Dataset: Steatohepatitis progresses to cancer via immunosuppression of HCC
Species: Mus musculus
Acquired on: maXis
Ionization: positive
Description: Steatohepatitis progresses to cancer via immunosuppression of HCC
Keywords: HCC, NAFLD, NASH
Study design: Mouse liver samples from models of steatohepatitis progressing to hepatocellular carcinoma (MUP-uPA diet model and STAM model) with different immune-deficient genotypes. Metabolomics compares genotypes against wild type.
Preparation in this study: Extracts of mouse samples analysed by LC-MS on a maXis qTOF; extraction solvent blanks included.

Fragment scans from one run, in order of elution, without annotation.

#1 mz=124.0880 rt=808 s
77.9277   3%
124.0884   100%

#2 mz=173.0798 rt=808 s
118.0533   7%
130.0635   23%
148.9814   9%
155.9375   11%
161.0781   10%
173.0788   100%

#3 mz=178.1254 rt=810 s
111.0670   8%
119.0494   6%
133.0344   7%
135.9288   11%
138.1006   7%
152.1042   8%
153.9354   5%
178.1247   100%

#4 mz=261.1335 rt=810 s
137.0758   10%
144.1051   13%
197.1283   5%
216.1107   7%
221.1799   7%
261.1346   100%

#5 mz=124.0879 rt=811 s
107.9438   3%
124.0880   100%

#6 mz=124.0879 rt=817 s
107.0597   4%
124.0874   100%

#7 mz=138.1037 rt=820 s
118.9693   10%
126.0232   19%
138.1052   100%

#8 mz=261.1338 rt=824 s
90.9781   7%
148.0383   8%
165.1121   9%
189.0062   7%
201.1651   10%
238.8369   4%
238.8733   9%
242.9837   7%
243.1220   7%
261.1306   100%

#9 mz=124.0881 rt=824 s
83.0615   1%
124.0875   100%

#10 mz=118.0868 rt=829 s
116.9720   5%
117.9789   22%
118.0853   100%

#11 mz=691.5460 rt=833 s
88.0815   3%
99.0830   4%
142.1734   4%
279.1214   3%
280.2635   3%
282.2802   4%
372.2664   3%
385.7187   5%
395.7732   4%
405.2900   4%
409.2684   4%
429.2890   4%
435.2567   4%
447.2968   3%
472.3177   3%
505.3635   3%
524.3220   3%
601.0727   6%
681.4624   3%
689.4795   5%
689.7045   4%
691.5467   100%

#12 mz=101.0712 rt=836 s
101.0709   100%
101.1097   12%

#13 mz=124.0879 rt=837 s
123.0925   10%
123.9664   3%
124.0416   20%
124.0879   100%

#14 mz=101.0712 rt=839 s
98.0034   5%
101.0718   100%

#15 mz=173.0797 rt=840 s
106.9491   5%
129.1489   7%
130.0634   5%
132.0697   8%
151.9408   5%
173.0820   100%

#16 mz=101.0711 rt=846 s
100.0753   8%
101.0713   100%

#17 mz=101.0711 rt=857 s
100.0750   14%
100.0988   3%
101.0706   100%

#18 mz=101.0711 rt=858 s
100.0739   18%
101.0720   100%

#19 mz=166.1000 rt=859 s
84.0415   9%
107.0651   11%
124.0912   9%
148.0889   6%
150.1004   8%
166.0984   100%

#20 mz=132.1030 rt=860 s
86.0958   91%
92.9468   4%
111.0178   4%
121.9604   4%
132.1040   100%

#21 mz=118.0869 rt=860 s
78.0300   12%
118.0859   100%

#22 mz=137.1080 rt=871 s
97.0758   7%
137.1096   100%

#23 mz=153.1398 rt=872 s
112.0858   3%
137.1096   4%
153.1411   100%

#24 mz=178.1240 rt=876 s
119.0487   8%
120.0556   10%
121.0735   4%
121.0918   5%
136.0719   4%
137.1046   5%
162.0701   3%
178.1273   100%

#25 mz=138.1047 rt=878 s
121.0768   5%
122.0988   11%
138.1030   100%

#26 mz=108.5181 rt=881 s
80.9368   13%
87.0054   37%
88.0047   31%
96.0068   24%
97.0134   42%
98.0133   100%
100.0174   54%
106.0159   38%

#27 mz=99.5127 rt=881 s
74.9368   10%
76.9336   6%
78.9995   8%
79.9982   7%
88.0043   33%
96.0091   13%
97.0094   100%
97.0810   5%
98.0086   31%

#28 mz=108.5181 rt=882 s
77.9987   7%
81.9370   4%
87.0044   100%
88.8913   6%
90.9500   8%
95.0104   8%
96.0098   80%
97.0105   22%
97.9117   4%
98.0127   67%
98.9905   6%
99.9510   5%
101.0115   9%
104.0375   7%
105.0117   7%
106.0146   16%

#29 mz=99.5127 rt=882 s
74.9357   6%
79.9595   6%
83.9996   6%
87.0043   14%
88.0046   63%
92.9471   3%
93.0030   5%
96.0110   7%
97.0095   100%
97.0608   3%
98.0075   20%

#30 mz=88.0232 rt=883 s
86.5041   100%

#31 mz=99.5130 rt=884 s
77.9991   8%
79.9970   9%
82.0645   8%
82.9957   6%
87.0042   48%
88.0033   29%
88.0234   13%
89.0054   9%
90.9465   26%
96.0092   42%
96.9883   11%
97.0099   100%
97.0287   15%
98.0044   15%

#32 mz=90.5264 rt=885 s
77.9987   10%
79.0154   14%
87.0044   85%
88.0049   53%
88.0218   100%
88.0855   13%
89.0038   19%
89.0212   19%

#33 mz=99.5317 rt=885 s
74.9377   9%
81.9608   8%
83.0398   10%
87.0042   43%
87.9562   7%
88.0035   29%
88.0231   22%
88.1086   7%
89.0036   23%
90.9999   8%
96.0115   24%
97.0097   100%
97.0297   22%
98.0065   54%

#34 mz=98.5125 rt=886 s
87.0038   80%
88.0066   5%
88.0244   9%
92.9492   6%
95.0158   7%
96.0101   100%
97.0107   25%

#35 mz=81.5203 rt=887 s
76.5134   27%
79.0182   100%
79.5218   9%

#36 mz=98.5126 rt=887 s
79.0209   27%
87.0045   100%
88.0024   21%
89.8698   13%
90.9475   10%
95.0137   18%
95.0402   15%
96.0113   89%

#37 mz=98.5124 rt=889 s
76.9991   7%
78.0002   6%
87.0038   67%
87.9909   4%
90.9496   6%
95.0120   5%
96.0100   100%
97.0103   9%

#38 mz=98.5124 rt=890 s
77.0029   6%
77.9978   9%
86.0013   5%
87.0037   84%
88.0162   7%
90.9491   5%
95.0141   12%
96.0095   100%
97.0113   9%

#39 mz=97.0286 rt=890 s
86.0079   10%
87.0059   100%

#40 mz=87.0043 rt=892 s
75.0094   25%
80.0129   29%
82.9586   18%
83.9776   35%
84.0150   100%

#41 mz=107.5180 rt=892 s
84.0144   26%
86.0083   16%
86.0965   18%
88.9479   17%
90.9382   9%
93.0217   100%
95.0130   61%
97.9511   11%
97.9931   12%
105.0297   13%

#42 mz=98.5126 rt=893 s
77.9991   7%
82.9965   6%
84.0013   3%
86.0074   8%
87.0046   100%
88.0032   7%
90.9480   9%
96.0100   100%
97.0092   7%

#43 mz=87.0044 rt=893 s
75.0075   76%
77.0008   61%
80.0131   100%
82.9782   53%
82.9977   55%
84.9800   84%
85.0046   87%
87.0047   100%

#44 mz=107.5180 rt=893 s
84.0190   22%
86.0060   60%
93.0207   100%
95.0121   52%
97.0056   11%
98.9515   8%
105.0317   17%

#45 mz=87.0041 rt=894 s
75.0088   56%
84.0158   100%

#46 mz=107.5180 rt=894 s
77.0007   9%
81.9974   12%
86.0067   100%
87.0053   33%
93.0200   94%
95.0114   28%
97.0287   11%
98.9482   14%
104.0366   18%
105.0230   13%

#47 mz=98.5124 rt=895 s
77.9991   4%
82.9960   3%
86.0092   4%
87.0045   87%
88.0071   6%
90.9474   10%
95.0128   7%
96.0095   100%
97.0107   9%

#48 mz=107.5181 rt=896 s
76.9975   4%
82.9772   5%
84.0155   13%
86.0061   33%
86.9931   8%
87.0028   12%
88.9515   6%
92.9982   12%
93.0216   100%
95.0126   49%
96.0244   8%
97.9964   11%
98.0168   13%
98.9480   6%
102.0271   7%

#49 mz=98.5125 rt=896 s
86.0072   4%
87.0031   100%
90.9357   5%
90.9488   6%
95.0104   9%
96.0100   95%
97.0114   6%

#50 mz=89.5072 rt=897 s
77.9984   9%
86.0064   9%
87.0037   100%

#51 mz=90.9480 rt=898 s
77.9972   14%
81.9368   4%
87.0053   100%
87.0688   5%
89.0034   11%
90.9477   26%

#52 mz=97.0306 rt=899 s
86.0069   14%
87.0042   100%
88.0048   4%
90.9473   8%
93.0214   7%
95.0127   8%

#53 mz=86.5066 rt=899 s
77.9986   53%
81.9210   52%
82.9788   60%
84.9602   100%

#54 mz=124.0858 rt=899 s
78.0345   9%
79.0415   19%
80.0489   28%
80.9457   7%
84.9600   40%
90.9500   45%
99.9480   100%
100.9417   14%
107.0187   14%
107.0571   10%
108.9611   7%
109.9166   11%
114.9460   7%
114.9723   10%
116.9724   10%
117.9595   41%
118.9650   12%
121.9650   15%
124.0878   32%

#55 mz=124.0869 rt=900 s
77.0394   14%
78.0331   23%
79.0426   11%
80.0468   21%
81.9368   10%
83.0635   10%
84.9604   58%
90.9475   59%
96.0427   14%
99.9487   100%
102.9461   22%
106.0733   13%
107.9494   14%
108.9581   24%
110.9644   12%
113.0381   25%
113.9661   58%
116.9808   9%
117.9579   24%
119.9618   10%
121.9702   15%
124.0889   52%

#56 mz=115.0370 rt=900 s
74.9406   4%
76.9333   3%
84.0132   6%
90.9474   100%
91.0007   3%
91.9528   3%
93.0192   4%
95.9711   5%
99.0083   4%
100.9427   20%
108.0116   3%
108.9592   24%
112.0219   3%
112.9881   3%
